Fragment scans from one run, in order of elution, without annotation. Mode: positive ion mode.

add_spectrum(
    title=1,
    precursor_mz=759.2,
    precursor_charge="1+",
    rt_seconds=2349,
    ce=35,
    mz_array=np.array([250.9, 362.2, 364.0, 380.1, 381.0, 418.1, 580.6, 613.3, 629.9, 709.7, 710.6, 722.2, 742.2, 747.5]),
    intensity_array=np.array([14, 6, 6, 100, 38, 12, 11, 8, 12, 13, 18, 15, 9, 11])
)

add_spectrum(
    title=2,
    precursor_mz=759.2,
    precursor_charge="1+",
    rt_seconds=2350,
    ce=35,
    mz_array=np.array([252.1, 253.1, 281.3, 380.0, 381.1, 382.0, 500.5, 619.2, 631.2, 667.6, 726.3, 729.2, 742.3, 743.2]),
    intensity_array=np.array([13, 18, 6, 100, 63, 93, 7, 7, 5, 6, 8, 8, 19, 6])
)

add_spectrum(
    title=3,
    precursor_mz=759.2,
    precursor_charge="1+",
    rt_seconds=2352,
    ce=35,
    mz_array=np.array([251.1, 380.0]),
    intensity_array=np.array([13, 100])
)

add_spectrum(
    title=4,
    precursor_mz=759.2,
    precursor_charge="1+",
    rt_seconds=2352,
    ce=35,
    mz_array=np.array([251.1, 252.1, 281.2, 306.1, 320.8, 380.0, 380.9, 555.4, 596.1, 617.4, 666.2, 699.9, 709.8, 741.5]),
    intensity_array=np.array([15, 4, 4, 2, 3, 100, 36, 6, 9, 4, 3, 3, 6, 6])
)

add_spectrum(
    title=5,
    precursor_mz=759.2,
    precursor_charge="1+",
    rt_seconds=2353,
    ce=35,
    mz_array=np.array([251.0, 252.9, 358.3, 380.0, 381.0, 382.1, 418.0, 473.3, 512.6, 614.3, 628.2, 650.5, 659.5, 743.3]),
    intensity_array=np.array([8, 5, 3, 100, 52, 36, 3, 3, 3, 4, 3, 3, 6, 7])
)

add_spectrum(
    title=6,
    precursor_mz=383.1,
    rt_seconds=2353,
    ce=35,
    mz_array=np.array([189.9, 190.9, 235.9, 237.0, 251.0, 252.1, 253.0, 254.1, 307.1, 308.0, 365.1]),
    intensity_array=np.array([3, 3, 3, 2, 5, 10, 63, 100, 3, 11, 3])
)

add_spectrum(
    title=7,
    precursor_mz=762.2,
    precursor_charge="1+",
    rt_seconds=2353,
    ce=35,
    mz_array=np.array([251.0, 305.3, 380.0, 380.9, 382.0, 383.0, 515.8, 517.4, 654.4, 698.4, 715.4, 721.4, 743.1, 753.5]),
    intensity_array=np.array([23, 41, 100, 94, 91, 41, 27, 20, 20, 23, 35, 21, 24, 25])
)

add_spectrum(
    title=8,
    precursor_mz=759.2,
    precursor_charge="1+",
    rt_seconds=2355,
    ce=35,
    mz_array=np.array([251.1, 251.8, 253.1, 305.2, 380.0, 381.1, 382.1, 524.3, 604.3, 621.7, 671.0, 710.6, 742.8, 743.8]),
    intensity_array=np.array([16, 8, 5, 14, 100, 39, 49, 8, 7, 12, 5, 5, 5, 12])
)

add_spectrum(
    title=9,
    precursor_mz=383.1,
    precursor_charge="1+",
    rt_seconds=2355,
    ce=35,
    mz_array=np.array([130.0, 190.0, 191.0, 235.9, 237.0, 250.9, 252.1, 253.1, 254.0, 307.0, 308.1, 365.0]),
    intensity_array=np.array([2, 4, 4, 2, 2, 4, 12, 66, 100, 4, 12, 3])
)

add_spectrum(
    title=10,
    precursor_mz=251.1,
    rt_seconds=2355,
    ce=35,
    mz_array=np.array([111.9, 115.9, 130.0, 148.0, 167.1, 170.0, 174.9, 175.9, 176.9, 187.9, 215.9, 217.1, 233.1, 233.9]),
    intensity_array=np.array([5, 31, 48, 27, 7, 5, 4, 32, 48, 100, 6, 10, 21, 31])
)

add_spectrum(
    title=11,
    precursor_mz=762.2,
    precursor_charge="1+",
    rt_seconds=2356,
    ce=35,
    mz_array=np.array([252.3, 380.1, 381.1, 382.2, 383.1, 418.0, 685.9, 729.7, 735.9, 740.1, 741.2, 742.0, 743.4, 746.2]),
    intensity_array=np.array([21, 54, 100, 39, 55, 15, 22, 33, 13, 36, 15, 13, 26, 39])
)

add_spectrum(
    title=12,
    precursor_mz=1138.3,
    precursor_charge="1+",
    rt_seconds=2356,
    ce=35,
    mz_array=np.array([395.4, 399.5, 793.7, 828.4, 853.4, 906.7, 993.8, 1001.3, 1022.4, 1024.2, 1047.1, 1086.6, 1093.6, 1095.9]),
    intensity_array=np.array([11, 33, 18, 17, 14, 20, 22, 95, 10, 84, 63, 14, 16, 100])
)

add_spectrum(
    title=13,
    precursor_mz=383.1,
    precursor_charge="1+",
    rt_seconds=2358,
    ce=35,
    mz_array=np.array([190.0, 190.9, 235.8, 236.9, 251.0, 252.2, 253.0, 254.0, 307.2, 308.1, 365.0]),
    intensity_array=np.array([3, 3, 3, 2, 4, 9, 53, 100, 3, 11, 4])
)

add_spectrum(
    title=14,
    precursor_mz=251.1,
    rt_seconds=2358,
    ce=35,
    mz_array=np.array([112.0, 115.9, 129.9, 148.0, 168.1, 170.0, 174.9, 175.9, 176.9, 188.0, 215.9, 217.0, 233.1, 233.9]),
    intensity_array=np.array([5, 34, 45, 23, 3, 6, 4, 34, 54, 100, 10, 12, 22, 47])
)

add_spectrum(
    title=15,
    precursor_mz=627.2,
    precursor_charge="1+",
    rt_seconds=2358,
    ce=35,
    mz_array=np.array([303.1, 465.1]),
    intensity_array=np.array([71, 100])
)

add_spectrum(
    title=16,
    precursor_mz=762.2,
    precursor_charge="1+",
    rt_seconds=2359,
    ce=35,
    mz_array=np.array([252.1, 269.1, 380.1, 381.1, 382.1, 383.0, 420.2, 438.4, 581.4, 626.1, 718.0, 730.1, 733.2, 743.0]),
    intensity_array=np.array([10, 13, 70, 100, 45, 32, 20, 10, 10, 11, 17, 11, 21, 19])
)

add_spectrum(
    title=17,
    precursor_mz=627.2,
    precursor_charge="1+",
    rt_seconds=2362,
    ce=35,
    mz_array=np.array([303.1, 465.0]),
    intensity_array=np.array([71, 100])
)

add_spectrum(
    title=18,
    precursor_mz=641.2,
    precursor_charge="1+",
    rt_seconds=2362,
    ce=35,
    mz_array=np.array([317.0, 479.0]),
    intensity_array=np.array([88, 100])
)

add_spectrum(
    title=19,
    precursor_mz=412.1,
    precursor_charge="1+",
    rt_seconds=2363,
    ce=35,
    mz_array=np.array([211.1, 251.1, 283.0, 305.3, 340.2, 380.1, 393.4]),
    intensity_array=np.array([3, 26, 2, 3, 14, 100, 2])
)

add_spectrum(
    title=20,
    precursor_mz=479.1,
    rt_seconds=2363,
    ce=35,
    mz_array=np.array([317.1]),
    intensity_array=np.array([100])
)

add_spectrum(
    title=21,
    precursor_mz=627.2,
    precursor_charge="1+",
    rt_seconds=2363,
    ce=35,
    mz_array=np.array([303.0, 304.1, 465.1, 466.1, 610.0]),
    intensity_array=np.array([33, 55, 40, 100, 4])
)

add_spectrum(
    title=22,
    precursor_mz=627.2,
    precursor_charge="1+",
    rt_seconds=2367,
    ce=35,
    mz_array=np.array([303.1, 304.2, 465.3, 466.1, 610.2]),
    intensity_array=np.array([47, 45, 43, 100, 5])
)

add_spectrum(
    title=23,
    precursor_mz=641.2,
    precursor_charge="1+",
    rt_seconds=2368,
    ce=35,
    mz_array=np.array([317.1, 479.0]),
    intensity_array=np.array([89, 100])
)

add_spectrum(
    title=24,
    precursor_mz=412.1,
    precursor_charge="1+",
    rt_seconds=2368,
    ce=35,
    mz_array=np.array([211.0, 251.0, 282.9, 340.1, 380.1]),
    intensity_array=np.array([4, 29, 6, 20, 100])
)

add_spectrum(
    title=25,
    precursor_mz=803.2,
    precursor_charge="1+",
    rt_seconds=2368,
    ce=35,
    mz_array=np.array([317.0, 479.1, 543.2, 623.0, 627.0, 634.3, 640.4, 641.2, 666.6, 731.7, 732.4, 739.5, 755.6, 759.6]),
    intensity_array=np.array([100, 20, 16, 11, 12, 13, 14, 17, 57, 51, 22, 12, 14, 13])
)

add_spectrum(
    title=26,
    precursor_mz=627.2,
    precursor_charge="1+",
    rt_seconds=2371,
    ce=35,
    mz_array=np.array([303.0, 304.1, 447.0, 465.1, 466.1, 609.1]),
    intensity_array=np.array([75, 11, 3, 100, 21, 5])
)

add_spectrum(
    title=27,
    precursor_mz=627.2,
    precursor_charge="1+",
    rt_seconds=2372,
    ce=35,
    mz_array=np.array([303.1, 304.1, 305.1, 465.1, 466.1, 467.2, 509.2, 592.4, 597.4, 602.4, 610.8]),
    intensity_array=np.array([67, 57, 48, 21, 49, 100, 3, 2, 5, 4, 11])
)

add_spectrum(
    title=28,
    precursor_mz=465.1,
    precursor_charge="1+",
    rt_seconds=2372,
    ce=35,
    mz_array=np.array([303.0]),
    intensity_array=np.array([100])
)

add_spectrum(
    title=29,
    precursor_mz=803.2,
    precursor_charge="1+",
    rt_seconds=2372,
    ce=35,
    mz_array=np.array([317.0, 346.3, 479.1, 482.3, 582.3, 592.8, 605.2, 640.9, 666.5, 685.3, 726.6, 731.9, 732.5, 758.5]),
    intensity_array=np.array([92, 10, 17, 6, 16, 10, 8, 15, 27, 14, 7, 100, 8, 8])
)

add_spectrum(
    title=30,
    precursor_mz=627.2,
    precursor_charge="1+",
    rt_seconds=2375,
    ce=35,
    mz_array=np.array([303.1, 304.1, 305.1, 346.1, 465.1, 466.1, 467.1, 509.3, 611.1]),
    intensity_array=np.array([33, 22, 36, 3, 20, 30, 100, 3, 11])
)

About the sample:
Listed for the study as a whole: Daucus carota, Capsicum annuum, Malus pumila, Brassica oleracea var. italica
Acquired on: LTQ-FT (Thermo Fisher Scientific)
Run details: organism: Allium cepa; isolate: KDRI2022_SE62_KP012; tissue: peeled bulb
Data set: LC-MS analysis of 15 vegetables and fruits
